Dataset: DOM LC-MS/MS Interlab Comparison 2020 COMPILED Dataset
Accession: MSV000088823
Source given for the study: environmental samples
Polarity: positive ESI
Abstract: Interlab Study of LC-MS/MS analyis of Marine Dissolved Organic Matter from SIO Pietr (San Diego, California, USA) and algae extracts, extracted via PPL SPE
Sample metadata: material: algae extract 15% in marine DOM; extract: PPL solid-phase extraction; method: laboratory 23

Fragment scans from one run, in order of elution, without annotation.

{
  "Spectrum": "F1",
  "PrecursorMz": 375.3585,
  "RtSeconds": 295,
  "x": [286.1455, 264.1610, 204.0879, 331.1520, 176.9695, 291.1569],
  "intensity": [100, 22, 10, 10, 8, 8]
}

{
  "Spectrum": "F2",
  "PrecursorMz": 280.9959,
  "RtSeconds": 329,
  "x": [236.1295, 279.1355, 263.1406, 224.0931, 176.9695, 245.1299, 279.1717, 264.1245, 191.1078],
  "intensity": [100, 47, 42, 29, 20, 18, 17, 16, 15]
}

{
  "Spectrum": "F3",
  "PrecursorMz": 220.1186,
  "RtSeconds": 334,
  "x": [218.1551, 176.9695],
  "intensity": [100, 86]
}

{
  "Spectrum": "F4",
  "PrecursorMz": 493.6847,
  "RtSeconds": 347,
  "x": [204.0879, 186.0772, 290.1251, 168.0665, 205.0913, 176.9694, 492.1652],
  "intensity": [100, 25, 13, 11, 9, 4, 4]
}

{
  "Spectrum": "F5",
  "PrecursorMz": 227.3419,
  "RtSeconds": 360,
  "x": [209.1661, 210.1694, 176.9693],
  "intensity": [100, 16, 4]
}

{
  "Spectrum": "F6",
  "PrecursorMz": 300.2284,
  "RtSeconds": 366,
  "x": [283.1768, 177.1132, 298.2031, 284.1802, 298.1666, 176.9695],
  "intensity": [100, 33, 9, 8, 8, 7]
}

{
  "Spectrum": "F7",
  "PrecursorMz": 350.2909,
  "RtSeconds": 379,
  "x": [348.1826, 348.2191, 348.1463, 333.1463, 348.1573, 335.1257, 333.1100, 335.0892, 334.1304, 331.1308],
  "intensity": [100, 51, 50, 48, 42, 38, 35, 34, 32, 30]
}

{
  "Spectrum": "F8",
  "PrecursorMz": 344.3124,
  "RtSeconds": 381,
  "x": [327.2033, 177.1132, 328.2067, 221.1397, 239.1503, 315.1358, 283.1768, 172.1151, 342.1932, 275.1618, 178.1166, 309.1925, 293.1514, 342.1566, 342.1204, 176.9694, 307.1306, 185.1660],
  "intensity": [100, 34, 19, 15, 9, 7, 7, 7, 5, 4, 4, 4, 4, 4, 3, 3, 2, 2]
}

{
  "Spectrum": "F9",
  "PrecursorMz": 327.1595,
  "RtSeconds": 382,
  "x": [177.1132, 327.1569, 325.1413, 325.1777, 221.1397, 308.1148, 164.0784, 239.1504, 280.1197, 307.1305, 310.1304, 176.9695],
  "intensity": [100, 63, 59, 56, 48, 35, 33, 31, 25, 24, 22, 21]
}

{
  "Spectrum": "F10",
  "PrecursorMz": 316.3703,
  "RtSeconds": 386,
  "x": [184.1707, 158.1071, 176.9694, 196.0981, 314.1769],
  "intensity": [100, 78, 60, 55, 55]
}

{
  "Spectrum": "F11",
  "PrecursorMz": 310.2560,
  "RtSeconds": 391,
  "x": [308.1874, 250.1453, 252.1246, 191.1078, 165.0920, 291.1357, 291.0992, 192.1030, 223.1342, 292.1198, 155.0836, 292.1561, 308.1508, 232.1346, 292.0833, 294.0989, 266.1402, 293.1150, 253.1280, 279.1357, 265.1199, 293.1515],
  "intensity": [100, 81, 79, 58, 37, 36, 36, 33, 33, 29, 29, 28, 27, 26, 26, 25, 25, 21, 19, 18, 18, 17]
}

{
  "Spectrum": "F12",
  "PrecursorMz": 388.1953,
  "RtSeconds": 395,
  "x": [371.2297, 177.1132, 372.2330, 221.1397, 283.1768, 327.2032, 265.1661, 178.1165, 353.2190, 388.1983, 161.0930, 386.1829, 386.1984],
  "intensity": [100, 34, 18, 9, 8, 6, 5, 4, 3, 3, 3, 2, 2]
}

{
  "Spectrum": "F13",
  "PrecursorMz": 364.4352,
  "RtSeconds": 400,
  "x": [362.1982, 362.1620, 349.1414, 362.1366, 275.0535, 362.1734, 347.1258, 362.2346, 347.1620, 349.1303, 348.1099, 195.0775, 335.1255, 345.1465],
  "intensity": [100, 59, 55, 51, 42, 36, 34, 27, 25, 24, 22, 22, 21, 20]
}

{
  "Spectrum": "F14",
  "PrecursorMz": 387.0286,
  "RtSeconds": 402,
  "x": [355.1886, 280.1057, 367.1887, 378.1697, 368.2456, 353.1255, 385.1626, 369.1201, 385.1989, 368.1356, 363.1577, 369.1678, 351.1092],
  "intensity": [100, 67, 60, 57, 45, 42, 40, 39, 38, 36, 32, 30, 29]
}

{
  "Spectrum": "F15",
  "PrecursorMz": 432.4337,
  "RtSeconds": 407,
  "x": [415.2562, 416.2595, 177.1132, 221.1397, 327.2033, 216.1416, 309.1927, 371.2298, 265.1661, 383.1361, 398.1469, 417.1679, 430.1629, 417.2620, 397.2455, 430.1992, 430.1736, 381.1205, 347.1625, 430.2256],
  "intensity": [100, 20, 19, 9, 6, 5, 4, 4, 4, 3, 3, 2, 2, 2, 2, 2, 2, 2, 2, 2]
}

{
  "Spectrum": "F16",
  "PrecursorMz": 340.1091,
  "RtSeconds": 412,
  "x": [322.2508, 323.2542, 209.1661, 338.1982, 161.1256, 227.1768, 338.1618, 170.1310, 236.1660, 338.2347, 322.1304],
  "intensity": [100, 20, 6, 6, 4, 4, 3, 3, 3, 2, 2]
}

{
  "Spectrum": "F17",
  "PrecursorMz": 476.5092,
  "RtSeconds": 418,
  "x": [459.2826, 460.2860, 177.1132, 340.2616, 221.1397, 341.2650, 153.0950, 265.1662, 371.2299, 415.2562, 455.1577, 397.1521, 461.2881, 353.2190, 309.1925, 461.1581, 413.1470, 423.1312, 411.1310, 397.1624, 457.1371, 474.1906],
  "intensity": [100, 23, 13, 12, 7, 5, 5, 5, 4, 4, 3, 3, 3, 3, 3, 3, 3, 3, 3, 3, 2, 2]
}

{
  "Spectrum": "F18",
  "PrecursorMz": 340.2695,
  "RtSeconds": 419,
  "x": [322.2508, 323.2541, 338.1982, 338.1617, 338.2345, 338.1254, 322.1304, 209.1661, 321.1464, 161.1256, 324.1096, 323.1144, 307.1192, 307.1305, 321.0985, 275.0930, 322.0940, 323.1258, 325.1301, 170.1310, 227.1768],
  "intensity": [100, 21, 14, 11, 9, 8, 7, 6, 5, 5, 4, 4, 4, 4, 3, 3, 3, 3, 3, 3, 3]
}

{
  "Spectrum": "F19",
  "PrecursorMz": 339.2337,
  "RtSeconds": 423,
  "x": [324.1699, 203.1079, 337.1779, 337.1414, 337.2223, 322.1305, 322.1668, 235.1343, 325.1733, 321.1465, 280.1560, 320.1150, 277.1089, 307.1308, 323.1143, 175.1128, 306.1355, 295.1307, 170.0987, 293.1513, 306.0991, 324.1099],
  "intensity": [100, 45, 33, 29, 22, 22, 19, 18, 16, 13, 13, 12, 12, 11, 11, 11, 10, 10, 10, 10, 10, 10]
}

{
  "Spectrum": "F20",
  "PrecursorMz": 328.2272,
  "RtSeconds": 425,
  "x": [311.1719, 326.1981, 161.0818, 177.1132, 326.1618, 276.1975, 326.1253, 212.1295, 308.1146, 309.1465, 310.1305],
  "intensity": [100, 66, 54, 41, 40, 32, 30, 29, 27, 27, 27]
}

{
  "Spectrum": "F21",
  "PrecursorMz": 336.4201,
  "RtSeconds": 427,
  "x": [334.2032, 319.1306, 334.1668, 320.1147, 321.1463, 324.1700, 307.1306, 320.1509, 321.0988, 317.1150, 303.1355, 334.2396, 321.1351, 305.1152, 334.1307, 319.1195, 176.9695, 317.1516, 306.0985],
  "intensity": [100, 16, 16, 14, 12, 11, 9, 9, 8, 7, 7, 7, 7, 7, 7, 6, 6, 6, 6]
}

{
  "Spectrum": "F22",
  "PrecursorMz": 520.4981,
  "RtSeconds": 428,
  "x": [503.3091, 504.3124, 413.1468, 455.1579, 177.1132, 381.1564, 454.1736, 423.1309, 221.1398, 426.1787, 518.2516, 518.2150, 409.1153, 425.1836, 395.1357, 505.1806, 469.1375, 416.1577, 440.1941, 483.1530, 176.9695, 396.1308],
  "intensity": [100, 23, 9, 8, 8, 7, 7, 6, 6, 6, 6, 6, 5, 5, 5, 5, 5, 5, 5, 5, 5, 5]
}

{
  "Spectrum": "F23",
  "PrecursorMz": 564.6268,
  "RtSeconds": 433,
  "x": [547.3355, 548.3390, 177.1132, 188.1219, 425.1466, 411.1674, 455.1575, 549.3411, 409.1633, 411.1309, 385.1517, 367.1524, 399.1315, 457.1368, 381.1564, 442.1736, 395.1364, 428.1578, 451.1738, 383.1360, 467.1688, 547.3128],
  "intensity": [100, 28, 6, 6, 5, 5, 5, 5, 4, 4, 4, 4, 4, 3, 3, 3, 3, 3, 3, 3, 3, 3]
}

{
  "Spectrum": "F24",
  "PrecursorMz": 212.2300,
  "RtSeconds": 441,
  "x": [195.0928, 176.9695],
  "intensity": [100, 29]
}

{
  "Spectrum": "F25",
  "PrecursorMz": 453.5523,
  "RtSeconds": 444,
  "x": [435.3357, 151.1162, 322.2509, 436.3391, 227.1754, 323.2542],
  "intensity": [100, 35, 29, 25, 7, 5]
}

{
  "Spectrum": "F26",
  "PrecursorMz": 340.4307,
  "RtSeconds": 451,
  "x": [280.1560, 203.1079, 338.2345, 322.1304, 338.1982, 307.1306, 322.1670, 308.1512, 196.0980, 324.1573, 338.1256, 323.1144, 307.1197, 248.1296, 321.1353, 338.1616, 324.1460, 321.1463, 279.1244, 230.1189, 175.1128, 294.1354],
  "intensity": [100, 38, 34, 32, 32, 31, 31, 29, 29, 29, 29, 26, 24, 24, 24, 22, 21, 21, 20, 20, 19, 19]
}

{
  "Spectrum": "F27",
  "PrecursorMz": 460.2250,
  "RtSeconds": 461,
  "x": [443.2512, 423.1306, 441.1415, 425.1468, 427.1622, 444.2549, 249.1348, 177.1132, 423.1679, 425.1107, 405.1570, 395.1359, 161.0818, 458.2047, 409.1156, 427.1256, 409.1516, 425.1833, 445.1511, 441.1779, 458.2559, 407.1355],
  "intensity": [100, 35, 33, 28, 25, 24, 23, 21, 20, 17, 17, 16, 16, 16, 16, 15, 15, 15, 15, 14, 14, 14]
}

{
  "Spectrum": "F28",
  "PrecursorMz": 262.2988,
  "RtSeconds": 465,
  "x": [220.0730, 217.0985, 234.1252, 202.0623, 221.0764, 218.1018, 216.1144, 173.1084, 235.1285, 244.1096, 199.0878, 172.1342],
  "intensity": [100, 73, 54, 15, 11, 9, 9, 9, 7, 6, 4, 2]
}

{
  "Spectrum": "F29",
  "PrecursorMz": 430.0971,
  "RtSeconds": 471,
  "x": [216.1244, 395.1360, 397.1518, 393.1566, 409.1520, 411.1309, 413.1467, 427.1261, 421.1519, 397.1152, 428.1577, 383.1359, 411.1675, 365.1255, 381.1567, 393.1201, 428.1943, 395.1721, 428.2304, 379.1411, 391.1410, 412.1627],
  "intensity": [100, 51, 39, 39, 38, 38, 36, 36, 32, 32, 31, 30, 29, 29, 28, 27, 26, 24, 24, 24, 21, 20]
}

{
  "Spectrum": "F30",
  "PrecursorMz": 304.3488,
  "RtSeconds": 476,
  "x": [182.1187, 183.1220, 152.0783],
  "intensity": [100, 11, 4]
}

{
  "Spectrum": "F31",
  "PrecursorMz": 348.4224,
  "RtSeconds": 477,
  "x": [183.1220, 346.2034, 319.1306, 333.1351, 346.2398, 287.1297, 316.1926, 182.1185, 174.1097, 331.1200, 317.8964, 305.1592, 332.1510, 331.1559, 305.1403, 259.1343],
  "intensity": [100, 24, 21, 20, 19, 19, 18, 15, 15, 14, 14, 13, 13, 13, 13, 12]
}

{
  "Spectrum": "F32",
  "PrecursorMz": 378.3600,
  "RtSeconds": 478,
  "x": [376.2505, 361.1303, 376.2139, 363.1459, 347.1257, 348.2192, 376.1776, 362.1619, 345.1353, 317.1402, 361.1413, 362.1257, 333.1353, 363.1094, 361.1667, 315.1245, 349.1415, 299.1294, 176.9695, 359.1509, 362.1979, 360.1464],
  "intensity": [100, 60, 55, 51, 47, 45, 39, 37, 32, 31, 30, 30, 30, 29, 28, 28, 27, 25, 25, 25, 24, 24]
}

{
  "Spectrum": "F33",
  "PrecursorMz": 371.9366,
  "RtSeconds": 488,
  "x": [355.1407, 337.1301, 353.1254, 335.1143, 370.2247, 339.1094, 307.1193, 370.1516, 186.1280, 338.1254, 370.2397, 321.0987, 339.1457, 293.1035, 353.1617, 323.1143, 370.2036, 317.1403, 309.1349, 354.1568, 176.9694, 335.1510],
  "intensity": [100, 86, 84, 81, 78, 73, 72, 70, 70, 70, 63, 61, 59, 58, 58, 57, 55, 54, 51, 49, 49, 47]
}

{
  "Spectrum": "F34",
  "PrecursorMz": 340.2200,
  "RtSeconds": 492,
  "x": [294.1718, 203.1079, 262.1454, 295.1752, 308.1511, 235.1343, 175.1128, 207.1392, 230.1190, 234.1503, 280.1561, 202.1239, 155.1076, 233.1187, 204.1113, 338.2346, 170.0890, 276.1247, 248.1297, 321.1353, 307.1194, 323.1146],
  "intensity": [100, 43, 23, 19, 18, 17, 13, 9, 9, 8, 7, 6, 6, 6, 6, 6, 6, 6, 5, 4, 4, 4]
}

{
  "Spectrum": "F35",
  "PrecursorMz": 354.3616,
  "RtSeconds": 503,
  "x": [294.1718, 262.1454, 203.1079, 322.1669, 295.1752, 235.1343, 177.0969, 230.1189, 207.1392, 234.1503, 290.1404, 155.1076, 263.1488, 175.1128, 308.1876, 323.1703, 202.1239, 226.1087, 245.1187, 233.1186, 204.1113, 337.1302],
  "intensity": [100, 26, 20, 19, 17, 15, 11, 6, 5, 5, 5, 4, 4, 4, 4, 4, 4, 3, 3, 3, 3, 3]
}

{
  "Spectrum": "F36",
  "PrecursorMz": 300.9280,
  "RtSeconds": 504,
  "x": [294.1718, 262.1453, 295.1752, 207.1392, 235.1343, 234.1502, 203.1079, 176.9694],
  "intensity": [100, 16, 15, 6, 5, 5, 3, 2]
}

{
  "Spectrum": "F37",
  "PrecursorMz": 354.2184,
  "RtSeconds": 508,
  "x": [294.1718, 203.1079, 200.1446, 337.1303, 262.1454, 321.1353, 335.1147, 291.1246, 319.1196, 335.1509, 322.1669, 289.1088, 277.1087, 352.1413, 322.1305, 307.1195, 317.1401, 303.1247, 295.1750, 275.1294, 336.1461, 197.1185],
  "intensity": [100, 51, 48, 41, 39, 38, 33, 30, 30, 28, 28, 28, 28, 27, 26, 26, 24, 23, 23, 23, 21, 20]
}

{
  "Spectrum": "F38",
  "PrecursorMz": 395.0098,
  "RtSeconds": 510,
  "x": [200.1446, 379.1409, 377.1617, 361.1302, 375.1460, 393.3135, 377.1252, 347.1145, 359.1511, 333.1353, 379.1773, 378.1569, 393.1679, 393.1567, 361.1666, 319.1195, 317.1401, 375.1206, 331.1559, 301.1088, 347.1509, 351.1459],
  "intensity": [100, 72, 53, 50, 39, 39, 36, 36, 35, 34, 33, 32, 30, 30, 28, 26, 25, 25, 24, 23, 22, 22]
}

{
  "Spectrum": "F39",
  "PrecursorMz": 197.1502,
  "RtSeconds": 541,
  "x": [179.1077, 161.0971, 180.1111, 162.1004, 151.1127, 176.9694],
  "intensity": [100, 32, 12, 5, 5, 4]
}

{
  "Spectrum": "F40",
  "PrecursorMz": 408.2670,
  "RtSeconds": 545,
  "x": [393.1567, 391.1775, 391.1410, 375.1460, 389.1617, 361.1305, 347.1511, 373.1670, 345.1354, 377.1252, 371.1512, 389.1253, 373.1306, 393.1205, 393.1931, 343.1561, 363.1461, 379.1409, 329.1402, 365.1618, 315.1245, 361.1667],
  "intensity": [100, 81, 80, 75, 73, 52, 48, 48, 42, 41, 41, 41, 41, 40, 40, 40, 39, 38, 38, 36, 35, 35]
}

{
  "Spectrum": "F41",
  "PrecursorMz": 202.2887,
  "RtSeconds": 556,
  "x": [170.1186, 153.0919, 152.1079, 171.1220, 185.1184, 154.0954, 200.1446],
  "intensity": [100, 26, 25, 7, 4, 2, 2]
}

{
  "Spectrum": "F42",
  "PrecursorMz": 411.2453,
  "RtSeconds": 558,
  "x": [393.1566, 395.1723, 377.1617, 379.1410, 375.1461, 395.1358, 363.1458, 397.1517, 377.1252, 361.1303, 347.1511, 380.1362, 359.1510, 391.1410, 345.1354, 365.1617, 349.1303, 379.1773, 393.1931, 333.1353, 335.1145, 331.1560],
  "intensity": [100, 93, 93, 89, 63, 62, 62, 58, 58, 56, 50, 43, 41, 41, 40, 40, 39, 38, 38, 38, 37, 36]
}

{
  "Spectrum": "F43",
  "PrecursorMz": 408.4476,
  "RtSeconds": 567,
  "x": [393.1567, 375.1461, 391.1773, 391.1412, 389.1619, 361.1304, 361.1667, 373.1668, 347.1511, 343.1562, 397.1517, 377.1253, 393.1930, 379.1407, 371.1510, 345.1716, 315.1246, 329.1404, 365.1615, 333.1355, 359.1147, 373.1304],
  "intensity": [100, 86, 85, 75, 71, 60, 54, 53, 49, 46, 44, 42, 40, 39, 37, 37, 36, 36, 35, 35, 34, 34]
}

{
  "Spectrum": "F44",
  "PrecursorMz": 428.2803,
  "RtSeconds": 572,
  "x": [411.1676, 393.1569, 395.1360, 395.1724, 409.1518, 391.1776, 409.1883, 379.1410, 377.1254, 413.1464, 377.1616, 421.1518, 391.1411, 413.1830, 381.1566, 411.1312, 426.1781, 363.1461, 349.1304, 381.1202, 393.1932, 345.1354],
  "intensity": [100, 95, 95, 93, 80, 73, 60, 60, 59, 57, 55, 55, 54, 51, 47, 46, 44, 43, 42, 41, 41, 40]
}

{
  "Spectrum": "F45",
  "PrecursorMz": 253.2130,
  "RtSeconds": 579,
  "x": [221.0934, 161.0719, 189.0670, 165.1225, 176.9694, 193.0870],
  "intensity": [100, 69, 28, 23, 19, 17]
}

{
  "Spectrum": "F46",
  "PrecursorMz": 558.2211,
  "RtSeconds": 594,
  "x": [437.1834, 411.1675, 441.1783, 523.1838, 541.2310, 543.2105, 521.2411, 365.1622, 521.2054, 421.1884, 433.1881, 383.1726, 539.2159, 526.2309, 407.1726, 525.1998, 523.2209, 556.3660, 379.1775, 395.1726, 381.1563, 507.1891],
  "intensity": [100, 82, 65, 50, 49, 47, 47, 46, 45, 44, 44, 44, 43, 42, 41, 40, 39, 38, 37, 37, 37, 36]
}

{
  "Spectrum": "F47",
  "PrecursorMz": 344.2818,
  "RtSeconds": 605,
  "x": [322.2397, 161.1198, 327.1456, 265.1085, 176.9695, 279.1244, 295.1194, 172.1304, 325.1299],
  "intensity": [100, 8, 4, 4, 4, 3, 3, 3, 3]
}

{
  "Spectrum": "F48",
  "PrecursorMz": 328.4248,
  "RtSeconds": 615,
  "x": [158.1185, 311.2236, 176.1292, 164.1253, 159.1219, 312.2269, 310.2396, 311.1507, 277.1088, 249.1137, 263.1294, 177.1325, 293.1403, 277.1451, 295.1195, 267.1244, 279.1244],
  "intensity": [100, 54, 34, 16, 11, 11, 8, 3, 3, 3, 3, 3, 2, 2, 2, 2, 2]
}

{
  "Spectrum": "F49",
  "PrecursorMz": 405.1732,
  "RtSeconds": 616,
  "x": [328.2502, 329.2536, 158.1185, 389.1616, 312.2270, 387.1826, 387.1463, 371.1508, 389.1980, 403.3062, 375.1461, 371.1872, 343.1558, 369.1567, 355.1411, 357.1356, 361.1667, 373.1307, 373.1669, 341.1766, 176.9695, 359.1510],
  "intensity": [100, 30, 11, 7, 6, 5, 5, 4, 4, 4, 4, 4, 4, 4, 3, 3, 3, 3, 2, 2, 2, 2]
}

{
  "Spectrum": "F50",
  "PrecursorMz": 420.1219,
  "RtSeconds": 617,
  "x": [328.2503, 329.2536, 403.1775, 405.1564, 164.1250, 405.1932, 389.1620, 401.1617, 387.1825, 403.1414, 373.1667, 387.1461, 385.1668, 383.1721, 401.1982, 403.2139, 343.1560, 373.1301, 359.1508, 383.1356, 288.2914, 371.1512],
  "intensity": [100, 34, 16, 11, 11, 9, 9, 8, 8, 8, 8, 8, 7, 6, 6, 6, 6, 6, 5, 5, 5, 5]
}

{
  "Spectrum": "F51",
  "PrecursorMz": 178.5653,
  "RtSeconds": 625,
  "x": [163.1127, 167.0714, 176.9695],
  "intensity": [100, 40, 39]
}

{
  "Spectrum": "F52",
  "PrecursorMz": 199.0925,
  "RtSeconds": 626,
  "x": [167.0713, 178.1004, 163.1127, 168.0746, 149.0606, 181.1234, 156.8023, 178.0989, 164.1160, 176.9695],
  "intensity": [100, 17, 14, 9, 8, 3, 3, 2, 2, 2]
}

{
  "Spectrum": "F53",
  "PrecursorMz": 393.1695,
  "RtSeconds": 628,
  "x": [391.2250, 167.0712, 377.1617, 359.1509, 375.1824, 317.1403, 361.1665, 331.1559, 363.1461, 375.1461, 345.1353, 361.1302, 345.1718, 377.1983, 343.1560, 299.1295, 347.1509, 379.1774, 313.1451, 327.1459, 373.1668, 315.1611],
  "intensity": [100, 47, 44, 32, 28, 25, 25, 23, 23, 22, 21, 21, 20, 20, 19, 18, 18, 18, 17, 16, 16, 16]
}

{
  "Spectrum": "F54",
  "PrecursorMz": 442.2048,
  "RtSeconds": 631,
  "x": [425.3134, 175.1339, 233.1761, 425.1832, 409.1881, 409.1518, 426.3169, 407.1724, 423.1675, 391.1410, 393.1568, 427.1624, 423.2039, 395.1360, 427.1988, 405.1931, 395.1725, 377.1617, 375.1460, 442.2098, 391.1775, 405.1568],
  "intensity": [100, 52, 30, 27, 25, 25, 24, 24, 22, 20, 19, 19, 18, 17, 16, 16, 15, 15, 14, 14, 12, 12]
}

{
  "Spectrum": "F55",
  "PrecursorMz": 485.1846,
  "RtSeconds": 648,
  "x": [289.2947, 290.2982, 289.2987, 451.1989, 467.1937, 469.2097, 449.1833, 435.1674, 437.1831, 453.1783, 451.1626, 469.1732, 449.2196, 437.1468, 467.2300, 433.1880, 419.1725, 417.1570, 453.2145, 435.2040, 471.1886, 439.1628],
  "intensity": [100, 28, 20, 10, 9, 8, 7, 6, 6, 6, 5, 5, 5, 5, 5, 4, 4, 4, 3, 3, 3, 3]
}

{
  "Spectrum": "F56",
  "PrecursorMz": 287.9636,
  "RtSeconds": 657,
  "x": [268.2651, 286.2758, 241.1085, 224.9673, 269.2686, 241.1449, 270.2808, 160.9775, 171.1026, 162.9746, 177.0921, 237.1137, 223.1343, 222.9702, 209.1185],
  "intensity": [100, 29, 23, 23, 21, 13, 13, 13, 13, 11, 10, 9, 9, 9, 8]
}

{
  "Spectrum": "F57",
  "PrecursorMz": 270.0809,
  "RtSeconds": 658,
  "x": [195.1027, 237.1135, 177.0921, 219.1029, 196.1060, 205.0871, 209.1185, 191.1078, 268.2651, 238.1168, 193.1235, 167.1076, 171.1026, 179.0714, 149.0970, 167.0713, 221.1186, 223.1343, 176.9695, 241.1451, 241.1086, 239.1293],
  "intensity": [100, 69, 19, 18, 16, 16, 16, 14, 13, 9, 9, 8, 8, 8, 8, 5, 5, 5, 5, 5, 4, 4]
}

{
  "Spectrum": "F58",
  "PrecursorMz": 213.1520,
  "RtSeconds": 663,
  "x": [153.0919, 181.0870, 163.0764, 199.0977, 154.0953, 182.0904],
  "intensity": [100, 39, 16, 10, 9, 4]
}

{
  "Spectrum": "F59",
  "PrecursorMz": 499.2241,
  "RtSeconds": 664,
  "x": [483.3555, 175.1339, 481.2095, 233.1761, 181.0870, 484.3587, 153.0919, 465.2145, 449.1831, 483.1890, 463.1988, 467.1939, 483.2250, 451.1627, 465.1781, 451.1991, 291.2182, 163.0764, 485.2043, 463.2351, 453.1781, 433.1877],
  "intensity": [100, 31, 28, 27, 27, 26, 22, 20, 19, 18, 17, 17, 17, 16, 16, 14, 14, 14, 12, 11, 11, 11]
}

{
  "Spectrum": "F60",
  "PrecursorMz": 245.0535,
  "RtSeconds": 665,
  "x": [153.0919, 181.0870, 199.0977, 163.0764, 179.1077, 185.1083, 154.0953, 182.0903, 161.0970, 213.1034, 185.1184, 200.1010, 169.0869, 213.1133, 214.2543],
  "intensity": [100, 70, 36, 14, 12, 8, 8, 8, 8, 7, 7, 6, 5, 5, 5]
}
